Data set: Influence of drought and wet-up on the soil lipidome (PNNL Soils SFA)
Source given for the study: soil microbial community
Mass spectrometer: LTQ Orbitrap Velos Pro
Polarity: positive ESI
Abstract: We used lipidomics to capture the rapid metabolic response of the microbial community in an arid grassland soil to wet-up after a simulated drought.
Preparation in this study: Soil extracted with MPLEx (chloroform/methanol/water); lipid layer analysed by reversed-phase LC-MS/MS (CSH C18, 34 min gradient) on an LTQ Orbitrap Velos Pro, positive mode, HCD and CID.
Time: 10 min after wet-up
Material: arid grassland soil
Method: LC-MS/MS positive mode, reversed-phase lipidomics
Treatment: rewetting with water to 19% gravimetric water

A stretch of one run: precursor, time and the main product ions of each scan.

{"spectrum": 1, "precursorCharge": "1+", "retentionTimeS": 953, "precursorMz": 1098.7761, "peaks": [[615.6180, 6], [616.4302, 4], [617.5530, 5], [633.5336, 6], [634.4196, 9], [635.4650, 4], [643.4471, 18], [657.4688, 20], [661.3763, 57], [671.5359, 14], [675.4247, 86], [689.4909, 30], [703.4800, 8], [707.3918, 4], [752.6216, 5], [766.7635, 4], [820.3710, 8], [830.8134, 3], [854.8702, 5], [884.6682, 4], [898.7579, 6], [933.6977, 5], [967.8696, 5], [986.0161, 5], [1008.9124, 3], [1028.3165, 4], [1030.9050, 4], [1036.5654, 3], [1040.7043, 3], [1054.8635, 7], [1062.9930, 10], [1066.5092, 4], [1067.3607, 7], [1070.8702, 4], [1080.8859, 100], [1081.6708, 5]]}

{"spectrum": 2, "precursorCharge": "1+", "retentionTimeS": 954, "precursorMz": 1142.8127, "peaks": [[643.4001, 4], [661.4404, 29], [1066.7463, 3], [1084.2380, 13], [1084.8612, 100]]}

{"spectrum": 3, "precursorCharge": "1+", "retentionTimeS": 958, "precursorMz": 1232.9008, "peaks": [[1231.1896, 1], [1231.3206, 1], [1232.8983, 100]]}

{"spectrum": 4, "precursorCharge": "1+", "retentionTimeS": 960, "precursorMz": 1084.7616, "peaks": [[592.4783, 5], [625.4929, 4], [643.4455, 43], [661.4408, 100], [679.4437, 3], [919.8613, 6], [1066.7775, 18]]}

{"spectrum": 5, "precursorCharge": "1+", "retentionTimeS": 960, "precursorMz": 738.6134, "peaks": [[397.3800, 3], [458.3017, 2], [482.3881, 3], [483.9170, 3], [500.3881, 2], [549.5034, 3], [597.5292, 3], [607.0190, 3], [639.6597, 4], [647.6363, 2], [648.6344, 4], [669.6431, 2], [675.6837, 2], [678.8760, 2], [680.4973, 7], [689.8133, 2], [692.5613, 5], [693.7398, 3], [695.8118, 3], [701.5861, 3], [702.5829, 9], [703.4867, 7], [706.5807, 5], [719.5710, 22], [720.6095, 100], [721.5330, 12], [722.2463, 3]]}

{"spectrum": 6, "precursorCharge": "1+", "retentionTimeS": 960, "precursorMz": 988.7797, "peaks": [[111.0438, 1], [115.0750, 1], [143.0702, 3], [988.7764, 100]]}

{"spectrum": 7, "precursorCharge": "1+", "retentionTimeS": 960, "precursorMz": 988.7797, "peaks": [[970.8806, 100]]}

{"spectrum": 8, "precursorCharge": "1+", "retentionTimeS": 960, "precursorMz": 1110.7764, "peaks": [[592.4322, 4], [625.3723, 5], [643.4034, 46], [661.4315, 100], [675.4988, 4], [679.4623, 2], [945.7161, 4], [1092.8322, 18]]}

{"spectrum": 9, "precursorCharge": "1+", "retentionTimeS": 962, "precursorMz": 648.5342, "peaks": [[250.1177, 22], [252.2538, 9], [271.2561, 5], [292.2821, 4], [296.2479, 9], [339.3474, 5], [346.3777, 4], [377.2928, 9], [412.2852, 7], [421.4614, 7], [430.3731, 5], [444.3778, 5], [456.4850, 5], [458.4286, 5], [470.4410, 9], [472.4465, 5], [484.3982, 6], [498.3651, 10], [507.5135, 9], [510.4051, 7], [512.5507, 6], [524.4294, 9], [536.4446, 12], [538.5454, 9], [540.4711, 5], [550.4895, 7], [552.5374, 9], [566.5206, 7], [578.5397, 5], [591.4458, 11], [592.4122, 92], [593.4950, 5], [606.5635, 15], [612.6141, 4], [630.5580, 100], [631.6088, 7]]}

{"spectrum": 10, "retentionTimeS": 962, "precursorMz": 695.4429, "peaks": [[95.0851, 2], [237.1486, 3], [260.2361, 4], [261.2402, 3], [293.2831, 3], [347.1752, 3], [403.2032, 3], [418.2271, 3], [453.1814, 5], [459.2644, 4], [471.1925, 13], [474.2889, 3], [479.2339, 8], [480.2437, 3], [495.2663, 5], [509.2440, 15], [527.2549, 62], [535.2961, 48], [536.3041, 5], [551.3295, 3], [565.3067, 6], [583.3177, 100], [591.3591, 70], [592.3655, 3], [621.3740, 2], [639.3799, 82], [647.4211, 51], [648.4327, 2], [677.5937, 4], [695.4373, 21]]}

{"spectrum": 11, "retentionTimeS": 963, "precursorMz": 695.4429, "peaks": [[565.4238, 3], [583.3698, 8], [621.4960, 8], [639.4624, 53], [647.5076, 100], [676.6613, 5], [677.5970, 17]]}

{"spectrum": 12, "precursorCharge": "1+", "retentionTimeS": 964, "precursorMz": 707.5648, "peaks": [[132.1016, 5], [155.1173, 3], [164.0925, 3], [184.0731, 9], [185.1645, 21], [186.1482, 4], [199.1801, 9], [213.1593, 9], [227.1752, 4], [231.1700, 25], [348.3608, 2], [364.3200, 9], [376.3927, 8], [382.3307, 6], [408.3831, 5], [421.4130, 3], [422.4014, 3], [431.3999, 3], [435.4293, 5], [436.4140, 14], [439.4243, 4], [449.4093, 100], [463.4235, 2], [477.4041, 51], [494.4294, 3], [495.4121, 3], [591.5446, 40], [605.5611, 27], [665.5823, 25], [688.6376, 3], [689.5107, 5]]}

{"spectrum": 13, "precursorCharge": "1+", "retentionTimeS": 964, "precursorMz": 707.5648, "peaks": [[213.1638, 2], [231.1675, 16], [344.3032, 12], [477.4769, 14], [495.4206, 4], [576.5146, 14], [590.5263, 9], [594.5243, 100], [595.2728, 3], [608.5118, 52], [615.6180, 3], [633.6263, 16], [647.6176, 10], [665.6507, 12], [671.6334, 2], [679.5679, 6], [688.6573, 6], [689.6307, 30], [690.6280, 2]]}

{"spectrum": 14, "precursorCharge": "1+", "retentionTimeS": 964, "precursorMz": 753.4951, "peaks": [[100.9415, 22], [112.0364, 24], [148.8280, 29], [159.1116, 54], [168.1158, 22], [184.0735, 71], [193.1351, 24], [231.1705, 61], [276.2677, 33], [301.0656, 23], [358.2267, 22], [411.3611, 36], [427.3380, 27], [447.9937, 21], [478.4040, 66], [514.3723, 97], [515.3745, 27], [594.9172, 27], [607.5677, 100], [675.0373, 24], [692.5776, 22], [709.5686, 25], [753.5026, 82]]}

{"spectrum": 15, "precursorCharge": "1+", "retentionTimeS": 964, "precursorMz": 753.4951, "peaks": [[411.4120, 6], [423.4016, 2], [441.4328, 8], [459.4095, 3], [514.3864, 8], [591.5681, 2], [631.4855, 2], [640.6451, 3], [647.5011, 4], [648.6386, 5], [649.6724, 6], [666.7108, 3], [667.6786, 3], [685.5975, 3], [690.5254, 3], [693.6285, 5], [695.5825, 5], [699.6068, 2], [705.3494, 2], [706.4826, 6], [707.6218, 11], [708.6950, 49], [710.6336, 4], [711.7278, 2], [716.6975, 3], [717.8019, 9], [721.6019, 5], [734.6552, 36], [735.6252, 100], [736.7559, 8]]}

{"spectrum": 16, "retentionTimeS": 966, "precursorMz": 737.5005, "peaks": [[411.3915, 5], [427.4379, 2], [481.5284, 3], [495.4507, 2], [524.6228, 2], [595.5345, 4], [596.5364, 6], [606.2500, 2], [622.5571, 3], [623.6234, 7], [624.5710, 3], [637.6768, 2], [645.6819, 5], [647.5714, 5], [648.6881, 6], [649.6212, 3], [651.5212, 2], [669.4278, 4], [675.6251, 2], [677.5986, 2], [679.6899, 3], [683.7007, 2], [691.0192, 2], [691.7071, 5], [692.6787, 2], [693.6510, 3], [700.7443, 4], [701.5609, 15], [702.6313, 4], [705.6130, 4], [718.7302, 41], [719.6086, 100], [720.5842, 7]]}

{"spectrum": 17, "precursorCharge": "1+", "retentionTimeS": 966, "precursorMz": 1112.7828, "peaks": [[531.3397, 2], [592.3590, 4], [593.4677, 5], [594.4281, 3], [625.4561, 5], [626.3487, 8], [627.3638, 2], [643.4323, 24], [644.3962, 48], [645.4733, 38], [661.4089, 51], [662.4028, 100], [663.4022, 84], [681.5188, 2], [912.8531, 2], [929.8110, 3], [946.7890, 2], [947.8347, 6], [1076.8749, 2], [1094.7804, 49], [1095.5953, 3]]}

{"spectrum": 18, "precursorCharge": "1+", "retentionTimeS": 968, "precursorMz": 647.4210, "peaks": [[535.3412, 9], [591.3878, 100], [592.0938, 3], [628.6898, 2], [629.5556, 11]]}

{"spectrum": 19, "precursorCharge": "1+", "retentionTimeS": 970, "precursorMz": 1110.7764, "peaks": [[592.3611, 5], [625.5027, 5], [643.4062, 48], [647.5153, 3], [661.4221, 100], [679.5396, 3], [945.7867, 5], [1052.9213, 3], [1092.8077, 18]]}

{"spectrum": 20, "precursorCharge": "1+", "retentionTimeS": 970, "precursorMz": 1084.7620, "peaks": [[578.4680, 3], [592.4775, 5], [625.5244, 2], [629.4153, 18], [643.5026, 44], [647.4216, 41], [661.4154, 100], [662.2479, 2], [679.4680, 3], [901.7309, 3], [919.7438, 5], [1056.8248, 2], [1066.8098, 36]]}

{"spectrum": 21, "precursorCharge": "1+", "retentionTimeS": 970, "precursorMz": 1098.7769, "peaks": [[592.4834, 4], [606.5074, 5], [625.5830, 4], [643.3879, 46], [657.4511, 35], [661.4215, 100], [675.4016, 66], [676.5004, 2], [693.5093, 3], [766.7197, 5], [884.7570, 2], [898.7766, 6], [915.6789, 3], [933.7825, 4], [1055.0088, 3], [1062.8680, 3], [1066.7223, 3], [1070.8269, 2], [1080.8322, 41]]}

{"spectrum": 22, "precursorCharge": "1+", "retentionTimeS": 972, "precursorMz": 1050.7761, "peaks": [[496.2362, 3], [558.3994, 5], [591.4543, 3], [609.4045, 36], [627.3948, 100], [628.1177, 3], [645.4287, 3], [901.8263, 3], [919.7037, 5], [1032.8091, 27]]}

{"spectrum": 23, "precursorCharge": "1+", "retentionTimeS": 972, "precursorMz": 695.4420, "peaks": [[95.0849, 3], [119.0850, 2], [135.1167, 3], [149.1323, 3], [153.0907, 6], [181.0859, 7], [209.1556, 2], [237.1484, 9], [291.1146, 2], [293.2812, 2], [321.0897, 3], [347.1761, 16], [363.1710, 4], [397.1185, 2], [403.2040, 5], [415.1306, 7], [418.2268, 3], [419.2330, 2], [439.2021, 3], [453.1815, 11], [459.2677, 5], [471.1914, 49], [479.2331, 21], [480.2419, 7], [495.2649, 5], [509.2432, 16], [527.2544, 68], [535.2959, 71], [536.3028, 4], [565.3070, 7], [583.3173, 100], [591.3591, 56], [639.3794, 53], [647.4196, 21], [653.5822, 5], [695.4363, 6]]}

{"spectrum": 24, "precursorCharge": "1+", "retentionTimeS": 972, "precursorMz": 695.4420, "peaks": [[367.3469, 3], [565.3225, 3], [583.3864, 11], [621.4747, 9], [639.4260, 87], [640.0731, 2], [647.4869, 100], [648.1322, 4], [676.7175, 5], [677.5942, 23]]}

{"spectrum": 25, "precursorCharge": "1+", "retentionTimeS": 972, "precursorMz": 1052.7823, "peaks": [[558.4660, 3], [559.4438, 5], [560.4790, 3], [591.6436, 2], [592.4634, 4], [593.4116, 3], [609.4512, 19], [610.4835, 37], [611.4874, 25], [627.4966, 44], [628.4850, 100], [629.4688, 69], [903.8266, 2], [921.7471, 6], [1034.8136, 45]]}

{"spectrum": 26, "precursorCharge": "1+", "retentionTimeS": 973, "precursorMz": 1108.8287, "peaks": [[108.9682, 14], [126.1222, 13], [127.0794, 13], [149.9574, 12], [155.9779, 12], [160.1058, 13], [195.8904, 12], [208.7979, 11], [296.1976, 16], [298.6750, 10], [309.0045, 13], [309.7520, 11], [314.2074, 12], [343.1999, 11], [381.0842, 13], [396.3771, 22], [421.2022, 15], [429.1811, 15], [493.3967, 40], [496.3090, 23], [511.3993, 14], [553.3141, 12], [591.3852, 22], [606.4879, 28], [609.3951, 100], [627.4048, 38], [658.2599, 15], [668.4553, 12], [783.4391, 13], [823.0264, 13], [866.1298, 13]]}

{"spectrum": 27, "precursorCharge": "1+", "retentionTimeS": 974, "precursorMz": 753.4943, "peaks": [[411.3755, 4], [423.3673, 3], [441.3351, 8], [456.4332, 3], [474.3528, 2], [496.4006, 3], [497.3853, 4], [514.4273, 5], [515.4468, 4], [591.6396, 2], [611.4713, 2], [617.3248, 2], [649.6263, 3], [692.7957, 2], [693.6489, 5], [694.4933, 2], [695.6449, 4], [699.7241, 3], [706.4955, 3], [707.6021, 18], [708.5209, 7], [709.5572, 4], [717.4760, 11], [721.5291, 9], [725.2656, 5], [734.6490, 28], [735.6153, 100], [736.6359, 6]]}

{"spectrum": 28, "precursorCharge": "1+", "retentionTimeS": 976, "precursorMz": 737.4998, "peaks": [[227.1821, 17], [228.2028, 3], [255.1894, 23], [256.2452, 5], [380.4456, 5], [411.3917, 5], [439.3659, 6], [453.3942, 2], [556.6112, 5], [557.5730, 5], [564.4968, 3], [574.6985, 3], [575.6413, 3], [582.5441, 86], [595.6069, 8], [596.5377, 29], [606.5514, 3], [624.4955, 4], [667.7893, 2], [669.3726, 4], [677.6666, 2], [679.6369, 4], [690.9371, 2], [691.7014, 5], [693.6060, 2], [700.6911, 2], [701.6425, 12], [702.6911, 2], [705.6021, 3], [709.7294, 3], [718.6669, 32], [719.6175, 100], [720.5673, 8]]}

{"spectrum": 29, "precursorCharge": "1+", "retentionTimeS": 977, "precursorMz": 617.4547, "peaks": [[353.2849, 4], [409.2334, 9], [425.2839, 6], [481.3104, 10], [493.3220, 11], [531.4084, 3], [533.4120, 4], [547.4821, 3], [549.3888, 100], [599.4527, 18]]}

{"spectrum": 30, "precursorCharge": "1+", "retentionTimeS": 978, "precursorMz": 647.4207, "peaks": [[379.2766, 4], [423.1863, 9], [479.2515, 44], [480.2134, 6], [535.3069, 48], [536.3499, 6], [579.4440, 3], [591.4036, 100], [592.4274, 4], [605.6466, 6], [611.6363, 3], [628.7011, 12], [629.5445, 42], [630.5217, 3]]}
